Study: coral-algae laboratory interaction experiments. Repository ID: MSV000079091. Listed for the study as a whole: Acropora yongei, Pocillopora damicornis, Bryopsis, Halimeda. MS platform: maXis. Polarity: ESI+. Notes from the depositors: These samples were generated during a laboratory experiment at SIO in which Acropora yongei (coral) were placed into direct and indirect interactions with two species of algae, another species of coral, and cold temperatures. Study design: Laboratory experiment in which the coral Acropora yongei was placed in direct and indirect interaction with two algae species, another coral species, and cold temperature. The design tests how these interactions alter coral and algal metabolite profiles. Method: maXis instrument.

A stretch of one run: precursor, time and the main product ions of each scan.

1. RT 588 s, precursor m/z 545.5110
Strong (> 50 %) at m/z 543.4720.
Medium (10–50 %) at m/z 226.9431; 543.4040.
Weak (≤ 10 %) at m/z 119.0125; 135.0045; 142.0869; 175.1035; 179.1440; 192.0433; 193.0918; 230.9321; 235.1723; 247.2544; 272.9635; 319.2133; 343.1219; 343.1477; 344.9290; 347.1814; 351.0672; 351.3765; 361.9159; 370.8438; 391.8075; 394.8951; 431.1059; 433.0318; 461.3496; 475.2942; 478.3898; 480.2485; 503.5118; 510.8596; 530.7917; 533.2549; 542.6895.

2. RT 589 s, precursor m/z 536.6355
Strong (> 50 %) at m/z 133.1111; 135.0568; 155.1013; 169.0528; 197.0377; 210.0705; 223.1136; 230.9261; 240.9209; 251.2314; 254.2695; 256.2663; 256.2894; 264.2536; 270.3172; 282.3078; 282.3303; 283.3051; 284.2939; 293.1748; 399.3445; 405.3305; 428.4597; 461.3411; 461.3966; 476.5781; 478.5072; 491.2956; 492.5635; 493.5413; 518.4235; 518.4552; 533.3438; 534.3477; 534.4626; 534.5948.

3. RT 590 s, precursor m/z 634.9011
Strong (> 50 %) at m/z 226.9545; 445.3642.
Medium (10–50 %) at m/z 99.0410; 136.0799; 155.0643; 158.9682; 163.1061; 219.1489; 227.9522; 235.1877; 247.2452; 251.2000; 253.1671; 294.9514; 320.2766; 333.2649; 361.3339; 362.9248; 392.3077; 430.8338; 431.3274; 431.3406; 431.3579; 432.3432; 475.4523; 510.7880; 531.4362; 547.4075; 563.2797; 573.6041; 604.5873; 615.4891; 615.5285; 619.4712; 632.5856; 633.2045.

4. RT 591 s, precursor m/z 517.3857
Strong (> 50 %) at m/z 128.9442; 140.0585; 149.0893; 158.9628; 195.1029; 226.9508; 235.1908; 242.9311; 243.1450; 254.2850; 270.3080; 271.3171; 298.8809; 301.1814; 334.2674; 364.8079; 384.8299; 385.2396; 386.2549; 425.1411; 429.2793; 430.1531; 432.1264; 433.0652; 445.3737; 449.2361; 462.3027; 464.8284; 474.3197; 482.7574; 485.3164; 494.2751; 500.3094; 503.8066; 515.2980; 515.3930.

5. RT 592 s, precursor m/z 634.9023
Strong (> 50 %) at m/z 226.9495.
Medium (10–50 %) at m/z 95.0901; 133.0198; 158.9609; 184.1096; 249.1847; 261.1414; 347.3010; 362.9351; 402.8497; 431.3524; 444.0456; 445.3624; 445.4138; 446.3701; 459.3843; 468.5447; 475.4112; 505.4036; 516.4377; 517.4341; 598.4056.
Weak (≤ 10 %) at m/z 90.9766; 107.0750; 141.0889; 227.9663; 233.2165; 259.1180; 317.8233; 350.2268; 378.2597; 431.4622; 462.7057; 466.5258; 571.4266; 633.1859.

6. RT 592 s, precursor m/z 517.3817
Strong (> 50 %) at m/z 106.9496; 179.1738; 451.2557; 485.3386; 515.4092.
Medium (10–50 %) at m/z 107.9678; 119.0801; 121.0583; 121.0977; 123.1080; 135.0085; 158.9673; 183.1209; 253.1392; 264.2899; 267.1355; 270.3221; 277.2281; 291.0518; 314.8669; 316.8564; 322.8657; 332.8883; 366.8241; 380.3740; 382.8303; 385.1507; 385.2638; 405.3197; 406.3330; 411.3219; 442.8105; 514.4128; 515.1707; 515.3602; 515.4642.

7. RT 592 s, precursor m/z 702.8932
Strong (> 50 %) at m/z 226.9503; 431.3549.
Medium (10–50 %) at m/z 76.0950; 80.8877; 150.0623; 197.0745; 199.0556; 221.1555; 239.2149; 255.1519; 281.1248; 294.9355; 319.1787; 320.9786; 359.2435; 365.2911; 376.8805; 419.3475; 430.9093; 466.5361; 498.8885; 520.4642; 529.4108; 545.5123; 546.4744; 547.4816; 559.4700; 561.3574; 562.3706; 573.5102; 643.4560; 643.5089; 669.4835; 699.4908; 699.6034; 699.9484.

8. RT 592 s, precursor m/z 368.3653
Strong (> 50 %) at m/z 282.3162.
Medium (10–50 %) at m/z 90.9937; 102.0509; 137.0561; 144.1199; 233.0314; 268.3164; 277.1752; 283.3108; 302.8793; 308.3246; 312.3249; 324.3237; 326.3431; 351.1465.
Weak (≤ 10 %) at m/z 144.1300; 144.1385; 163.1496; 180.1732; 184.8820; 239.7534; 274.2172; 282.1826; 284.2940; 298.2975; 299.3217; 301.1368; 301.9002; 308.3457; 311.2085; 312.3530; 326.3979; 327.3347; 348.3281; 349.1375.

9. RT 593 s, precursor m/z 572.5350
Strong (> 50 %) at m/z 569.4910; 570.4769; 570.5093.
Medium (10–50 %) at m/z 132.9923; 158.9637; 176.0842; 187.1110; 229.9610; 255.2092; 354.2832; 370.9254; 374.2682; 376.2826; 414.8661; 437.1888; 439.1192; 440.3248; 443.8321; 445.4001; 457.3881; 459.8507; 461.8393; 489.4216; 500.4599; 512.0663; 515.3830; 527.5056; 528.4507; 533.5041; 539.8558; 553.4574; 557.4404; 569.3564; 570.0446; 570.4006; 570.8803.

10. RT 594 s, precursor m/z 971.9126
Strong (> 50 %) at m/z 589.5154; 590.5259.
Medium (10–50 %) at m/z 226.9648; 237.1377; 264.0573; 277.1819; 284.1936; 289.1758; 347.2974; 384.3513; 387.3625; 405.3238; 430.9095; 433.3187; 466.5318; 489.3820; 491.3986; 498.8785; 498.9213; 522.5991; 523.5925; 545.4907; 566.8713; 571.5049; 618.5527; 703.8414; 723.4026; 740.4377; 769.6432; 773.2217; 775.5566; 790.7128; 822.2234; 823.5923; 862.6921; 907.7776.

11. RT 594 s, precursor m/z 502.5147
Strong (> 50 %) at m/z 298.9191; 322.8697; 362.8504; 390.8643; 471.2984; 485.3126; 492.0416.
Medium (10–50 %) at m/z 158.9610; 179.1470; 222.1706; 226.9547; 227.9510; 231.0565; 254.0476; 256.8886; 262.2573; 284.8706; 300.8861; 301.2154; 323.8737; 323.9202; 325.0663; 339.6657; 353.1460; 359.1908; 363.2113; 392.8558; 420.3628; 420.8096; 440.3367; 445.3575; 485.3477; 486.2241; 487.3515; 488.4714; 500.5013.

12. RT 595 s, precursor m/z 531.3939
Strong (> 50 %) at m/z 120.9773; 122.1061; 137.0024; 149.0676; 255.1961; 256.2644; 256.8950; 258.9130; 347.1821; 382.8399; 445.3575; 461.2865; 529.4055; 529.4515.
Medium (10–50 %) at m/z 140.1528; 147.0042; 159.9577; 203.1749; 240.9103; 249.1280; 300.8713; 320.8679; 330.8904; 351.1461; 362.8401; 393.2894; 411.3699; 421.8030; 464.1091; 467.2670; 472.8363; 483.3261; 498.4440; 516.4391; 528.4363; 528.5232.

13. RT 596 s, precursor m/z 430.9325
Strong (> 50 %) at m/z 158.9611.
Medium (10–50 %) at m/z 90.9766; 99.8915; 147.1221; 159.0710; 197.0796; 216.9967; 226.9441; 227.9687; 254.0314; 267.1088; 279.9253; 282.8803; 289.1547; 300.8812; 300.9053; 301.1054; 311.2829; 361.2393; 373.2446; 420.0361; 429.2380; 429.3141.
Weak (≤ 10 %) at m/z 193.9714; 349.1886; 368.1419; 370.8478.

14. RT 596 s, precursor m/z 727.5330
Strong (> 50 %) at m/z 589.5239; 590.5205.
Medium (10–50 %) at m/z 151.0108; 226.9402; 226.9611; 265.9520; 280.2714; 335.1767; 349.2517; 368.2030; 397.2891; 401.4093; 427.2220; 433.4126; 444.3145; 445.3592; 448.1640; 469.3315; 473.4280; 513.4469; 515.8104; 517.4056; 526.8781; 533.4244; 573.5262; 591.4968; 591.5285; 592.5529; 603.4681; 614.7196; 619.5601; 658.6455; 659.5388; 660.4889; 685.2695; 686.4321.

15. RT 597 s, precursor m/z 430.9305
Strong (> 50 %) at m/z 158.9628.
Medium (10–50 %) at m/z 90.9859; 109.1047; 133.0883; 159.9600; 160.9700; 173.1647; 213.0116; 218.0847; 226.9518; 249.1465; 295.0914; 300.8710; 300.8986; 311.2850; 311.3166; 312.2855; 322.8664; 346.1895; 400.2671; 400.9754; 414.2699; 429.2670; 429.3044; 429.3384.
Weak (≤ 10 %) at m/z 219.1372; 227.9568; 301.8857; 304.8431; 395.6543.

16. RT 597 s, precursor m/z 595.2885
Strong (> 50 %) at m/z 110.0371; 128.9509; 130.0029; 165.1361; 173.1255; 191.0226; 198.9626; 209.0776; 218.9194; 220.9628; 222.1555; 222.9237; 226.9403; 252.8635; 256.9584; 284.2827; 288.9249; 310.3000; 327.3533; 347.8154; 366.8652; 390.8638; 398.8676; 422.3294; 427.3207; 431.3209; 443.8477; 461.3560; 462.4011; 474.3650; 475.3899; 505.3698; 565.3295; 574.5426; 592.4122; 593.3688.

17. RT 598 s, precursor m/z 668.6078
Strong (> 50 %) at m/z 125.1568; 129.9893; 148.0168; 151.1771; 160.0103; 162.1198; 177.1725; 187.1214; 195.1764; 196.2014; 221.2200; 226.9468; 226.9822; 283.2518; 295.2951; 297.2013; 297.2676; 298.2282; 311.2885; 319.2775; 334.3256; 344.3054; 437.8655; 451.8166; 466.8152; 467.5268; 494.7836; 501.5109; 541.4677; 542.4850; 543.4405; 558.5051; 570.4609; 625.5430; 665.5071; 666.4787.

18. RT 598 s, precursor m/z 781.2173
Strong (> 50 %) at m/z 122.0880; 149.0432; 158.0746; 184.0746; 213.1654; 219.1048; 226.9522; 245.8030; 260.1105; 321.2415; 347.2446; 415.2943; 424.9156; 430.9246; 466.5299; 466.8467; 502.5177; 506.4251; 529.8031; 534.9043; 535.9164; 547.3408; 549.2245; 554.3029; 572.7628; 574.8381; 592.2724; 602.8531; 625.7519; 645.2437; 694.8014; 718.5202; 725.5253; 775.2556; 777.5547; 778.5641.

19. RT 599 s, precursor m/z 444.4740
Strong (> 50 %) at m/z 60.9709; 77.0798; 106.9535; 160.1236; 222.9089; 240.9168; 283.2451; 284.2532; 295.2554; 304.1701; 322.8758; 326.2787; 329.7355; 347.2447; 379.2263; 385.2241; 394.2240; 396.2399; 411.3816; 425.1084.
Medium (10–50 %) at m/z 303.9482; 438.1444; 442.3453.

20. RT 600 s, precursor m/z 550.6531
Strong (> 50 %) at m/z 123.1138; 209.1465; 254.2956; 259.2069; 270.2733; 270.3125; 282.3143; 298.3414; 369.8835; 413.3031; 422.7828; 431.3702; 451.2925; 481.2512; 503.3245; 507.4545; 531.4399; 547.4786; 547.4947; 548.3780; 548.5773; 548.6243.
Medium (10–50 %) at m/z 123.0790; 226.2398; 230.9291; 254.2744; 255.2878; 301.1399; 340.2187; 375.3102; 394.1803; 419.3517; 443.2864; 475.3506; 535.5710; 548.4905.

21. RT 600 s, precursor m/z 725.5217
Strong (> 50 %) at m/z 473.4074; 474.3975; 589.5175; 590.5166; 685.4166; 723.5443.
Medium (10–50 %) at m/z 118.0968; 171.1064; 179.1254; 191.1324; 198.9681; 226.9532; 243.1325; 263.0850; 297.1235; 321.1594; 347.2897; 353.0968; 377.2346; 419.3395; 420.3987; 423.2327; 433.4001; 461.5419; 467.5411; 473.3745; 473.4366; 487.3813; 503.4226; 522.7695; 560.7578; 570.3704; 589.4304; 658.4949; 659.4724; 667.5180.

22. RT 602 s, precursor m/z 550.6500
Strong (> 50 %) at m/z 123.0812; 127.1039; 157.0439; 179.1096; 194.1183; 195.1196; 206.1070; 208.9741; 226.2609; 230.9292; 254.2872; 282.3163; 283.3087; 284.3068; 291.1292; 293.2670; 298.9565; 328.8263; 333.2540; 360.8541; 366.9643; 392.8553; 413.3033; 442.8011; 446.4443; 464.5309; 482.5522; 485.3617; 489.3764; 499.3138; 523.7613; 533.5854; 534.5457; 543.7743; 547.4939; 547.5101.

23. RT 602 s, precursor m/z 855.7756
Strong (> 50 %) at m/z 226.9540; 466.5383; 467.5315.
Medium (10–50 %) at m/z 156.1954; 164.0047; 197.9823; 207.1044; 242.9436; 305.2112; 315.9503; 337.2841; 377.3122; 378.3478; 382.4661; 405.3468; 419.3520; 420.3664; 473.3719; 477.3687; 501.3284; 502.4999; 536.8466; 541.9120; 566.4410; 582.8889; 589.4730; 590.7685; 599.5040; 602.9166; 699.7418; 712.2197; 717.4962; 725.2362; 785.5644; 816.0585; 853.6268.

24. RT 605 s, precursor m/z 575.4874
Strong (> 50 %) at m/z 319.2577; 371.1714; 445.3633; 573.4555.
Medium (10–50 %) at m/z 157.0621; 157.0994; 158.9640; 191.1719; 216.9217; 218.9205; 233.2354; 236.1442; 284.2981; 285.3014; 305.9843; 346.2467; 347.3241; 392.8493; 393.9614; 403.3298; 420.2013; 442.8326; 445.3269; 450.3198; 456.8917; 462.3862; 471.3778; 472.1119; 485.3909; 488.3984; 491.4438; 502.3998; 527.4766; 532.4633; 572.3251; 572.4171.

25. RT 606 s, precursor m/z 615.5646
Strong (> 50 %) at m/z 123.0200; 136.1107; 201.0668; 230.9243; 375.3296; 418.3285; 445.3547; 446.3792; 547.4714; 547.5167; 612.8951; 613.5280.
Medium (10–50 %) at m/z 137.1053; 177.1229; 208.9550; 211.1421; 220.7540; 251.1634; 259.1410; 333.2809; 369.8854; 412.8226; 420.8617; 437.9091; 452.8632; 460.7970; 461.3734; 471.0971; 496.3350; 502.5099; 527.3874; 545.1686; 546.5017; 548.5394; 613.3318; 613.6534.

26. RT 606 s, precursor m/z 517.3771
Strong (> 50 %) at m/z 110.9175; 119.0956; 136.9936; 158.9615; 162.9443; 164.0833; 207.1110; 217.1325; 224.0988; 226.9508; 245.1966; 304.2373; 338.8319; 340.8588; 364.7184; 364.8399; 382.8062; 388.1933; 467.3932; 471.3863; 501.4554; 513.9722; 514.4215; 515.3572.
Medium (10–50 %) at m/z 143.0777; 179.9789; 191.1829; 211.0785; 275.2032; 290.7812; 315.2100; 487.4365; 501.2951; 501.3663; 514.4998; 515.5375.

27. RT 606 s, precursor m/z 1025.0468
Strong (> 50 %) at m/z 543.4909; 545.4951.
Medium (10–50 %) at m/z 130.9802; 226.9530; 229.0999; 262.2839; 265.9740; 294.9595; 362.9116; 419.3661; 446.2784; 446.4296; 463.3535; 466.5468; 480.5212; 494.2995; 496.8002; 522.6949; 544.2219; 544.4915; 545.1268; 546.4917; 547.4457; 547.4974; 548.5215; 548.6140; 571.4944; 622.9330; 716.7563; 743.4937; 769.2642; 828.7602; 870.6015; 886.1996; 888.1716; 928.8794.

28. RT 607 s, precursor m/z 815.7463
Strong (> 50 %) at m/z 419.3492; 420.3536.
Medium (10–50 %) at m/z 109.1072; 135.0064; 158.1952; 158.9689; 174.9386; 177.0461; 177.1043; 184.0670; 226.9516; 268.9654; 308.9159; 315.2275; 317.0516; 333.1973; 354.6693; 405.3606; 415.1928; 416.2528; 417.3284; 418.8774; 419.4178; 466.5260; 543.4705; 561.3584; 577.8188; 586.8004; 624.7551; 656.5121; 657.7200; 692.7670; 756.6873; 793.4783; 812.3967; 813.7574.

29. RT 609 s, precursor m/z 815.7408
Strong (> 50 %) at m/z 419.3481.
Medium (10–50 %) at m/z 184.0853; 420.3501.
Weak (≤ 10 %) at m/z 177.1198; 184.0645; 208.0156; 226.9377; 237.7809; 242.9285; 249.0968; 306.2443; 330.8670; 334.1990; 335.0282; 337.9569; 388.2902; 400.0407; 417.3450; 420.4283; 421.1216; 421.3391; 466.5455; 467.5521; 475.3778; 502.5008; 532.5168; 547.5093; 550.8120; 563.5073; 596.7917; 599.7437; 636.7729; 663.7698; 672.0529; 732.7961; 813.6422.

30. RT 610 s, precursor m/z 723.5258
Strong (> 50 %) at m/z 158.9962; 209.1068; 217.0969; 226.9462; 244.9256; 445.3386; 446.4033; 447.3348; 473.4071; 500.8354; 548.8315; 578.8793; 589.5198; 590.5284; 591.5239; 640.7127; 685.4138; 721.4900.
Medium (10–50 %) at m/z 129.9919; 158.9711; 177.1251; 241.2056; 273.1909; 311.2927; 362.2726; 376.2477; 421.3503; 455.1837; 474.3814; 475.3693; 480.5070; 495.2909; 561.3527; 575.4640; 656.4651; 686.4200.

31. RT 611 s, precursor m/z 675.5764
Strong (> 50 %) at m/z 305.2108; 306.2188; 460.3778.
Medium (10–50 %) at m/z 135.0870; 146.9995; 153.0460; 155.0647; 158.9686; 187.1218; 192.1762; 198.9603; 200.9649; 206.1360; 208.1362; 226.9449; 226.9797; 265.9794; 276.2645; 277.1387; 291.2486; 330.8889; 431.3510; 447.3563; 447.4078; 466.5500; 475.4159; 503.4552; 507.3887; 517.4206; 518.4386; 532.5184; 547.5467; 601.4688; 672.4294; 673.3561; 673.5951.

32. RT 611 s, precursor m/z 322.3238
Strong (> 50 %) at m/z 97.0468; 103.9565; 110.0665; 138.1057; 152.1030; 182.0142; 221.1261; 264.1318; 291.1640; 294.3550; 307.1394; 310.1644; 320.2134; 320.3629.
Medium (10–50 %) at m/z 192.8881; 250.0708; 282.1461; 320.7367.

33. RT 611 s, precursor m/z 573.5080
Strong (> 50 %) at m/z 147.0815; 226.9567; 250.1054; 487.3567; 527.4679; 570.4948; 571.4424; 571.5072.
Medium (10–50 %) at m/z 91.0526; 131.0824; 133.0681; 233.1044; 241.9072; 242.9133; 256.2680; 281.1418; 324.8733; 349.2603; 351.2250; 373.0001; 378.3605; 390.8729; 392.8486; 443.8155; 473.3709; 475.3566; 475.4087; 481.7633; 484.5034; 500.3954; 500.4429; 515.3696; 528.5195; 539.2325; 541.5018; 571.5789.

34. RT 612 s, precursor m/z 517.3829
Strong (> 50 %) at m/z 158.9675; 184.9984; 193.0869; 253.1084; 382.8367; 515.3636.
Medium (10–50 %) at m/z 111.1127; 127.0595; 137.0609; 174.9358; 181.1649; 197.0663; 226.9529; 226.9919; 242.9164; 243.9307; 262.2642; 270.3113; 275.2588; 310.3080; 312.8770; 321.1285; 330.9217; 343.2227; 379.2738; 406.8104; 437.3760; 445.2156; 459.4188; 464.9970; 485.3078; 496.4582; 499.3819; 500.3607; 515.4175; 515.4617.

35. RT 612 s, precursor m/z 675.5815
Strong (> 50 %) at m/z 306.2376; 419.3444; 532.5131; 543.4782; 559.4598.
Medium (10–50 %) at m/z 129.9852; 157.1166; 158.9612; 190.1284; 200.2104; 207.1423; 265.9768; 276.2130; 282.2830; 310.3185; 369.1930; 433.3561; 445.3600; 459.3755; 461.3606; 465.3358; 466.5519; 499.3242; 500.4710; 514.4763; 515.3967; 533.4262; 533.5089; 558.4926; 560.4744; 587.4694; 629.5743; 656.4935; 672.5593; 673.5300; 673.6009.

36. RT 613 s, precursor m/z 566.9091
Strong (> 50 %) at m/z 158.9636; 226.9516.
Medium (10–50 %) at m/z 137.0878; 163.1191; 167.1971; 213.7584; 227.9589; 233.2378; 282.3247.
Weak (≤ 10 %) at m/z 95.0804; 109.0998; 137.9677; 141.0883; 153.0558; 155.1058; 157.1190; 161.0208; 178.9956; 226.2524; 240.2832; 256.2933; 262.1126; 270.3329; 282.2661; 310.1817; 337.8254; 361.3195; 379.1922; 423.2379; 467.5425; 471.1305; 528.2997; 563.4367; 563.4792; 564.5107; 565.3494.

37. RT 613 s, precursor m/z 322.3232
Strong (> 50 %) at m/z 97.0486; 120.0475; 147.0766; 152.1078; 208.1763; 226.1298; 249.1220; 252.1563; 263.1276; 318.2097; 320.1954; 320.2452.

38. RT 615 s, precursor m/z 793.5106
Strong (> 50 %) at m/z 226.9554; 237.1436; 265.9700; 333.2655; 534.8226; 611.4915.
Medium (10–50 %) at m/z 122.1018; 158.9671; 215.1414; 227.9602; 235.1058; 293.1415; 294.1875; 307.2123; 349.1857; 375.2456; 397.3098; 448.7671; 498.7995; 513.3220; 521.3080; 534.5375; 547.4907; 554.8049; 564.7797; 570.8609; 616.7882; 637.7567; 655.5761; 689.4882; 689.5352; 749.6359; 790.5304; 790.6731; 791.4700; 791.4905.

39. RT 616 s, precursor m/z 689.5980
Strong (> 50 %) at m/z 121.0253; 137.0210; 137.0582; 197.0715; 221.2527; 281.1378; 287.2379; 299.0634; 352.9030; 369.1960; 420.3219; 431.3584; 436.3155; 445.3653; 447.3917; 459.7673; 499.4386; 507.3253; 528.5641; 553.3817; 559.3987; 587.4379; 629.5381; 632.7799; 685.5671; 686.6254; 686.7963; 687.5179; 687.5541; 687.5921; 687.6310.
Medium (10–50 %) at m/z 279.1478; 294.1395; 313.1859; 350.1780; 501.3956.

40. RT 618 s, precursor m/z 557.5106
Strong (> 50 %) at m/z 158.9657; 215.1234; 226.9493; 307.1802; 316.1799; 398.8799; 433.3505; 554.3906; 555.3611; 555.9001.
Medium (10–50 %) at m/z 110.1122; 130.1526; 185.1520; 216.9254; 230.1533; 240.2640; 241.2821; 298.9048; 312.8799; 314.1785; 315.1555; 330.8825; 332.8947; 349.8800; 357.1508; 411.2886; 432.3908; 459.3235; 499.3713; 499.4646; 517.3649; 520.8121; 547.6849; 554.8926; 555.4310; 555.8625.
